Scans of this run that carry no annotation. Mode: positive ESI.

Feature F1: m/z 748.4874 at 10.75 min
748.4871 100.0;
167.9799 10.8;
492.2468 9.6;
427.2225 8.3;
185.9904 5.5;
480.2470 4.1;
226.9519 3.7;
705.4450 3.5;
301.2116 3.5;
415.2227 3.4;
240.9677 1.8;
493.2507 1.5;
313.2112 1.3;
706.4465 1.3

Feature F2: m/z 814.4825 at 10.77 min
286.9907 100.0;
814.4827 75.4;
226.9517 5.7;
634.4180 5.1;
305.0010 4.9;
287.9943 4.1;
652.4306 2.1

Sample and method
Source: Pseudomonas sp. GV058
Mass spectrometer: Q Exactive
Study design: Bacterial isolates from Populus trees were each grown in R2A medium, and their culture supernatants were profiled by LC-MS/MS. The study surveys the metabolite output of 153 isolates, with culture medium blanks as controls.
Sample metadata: medium: R2A; strain: Pseudomonas sp. GV058; material: culture supernatant; extract: methanol-water (1:1); method: C18 reverse phase, positive mode, Q Exactive
Data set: Populus trees 153 microbial isolates
Tags: Populus tree, Plant-microbiome
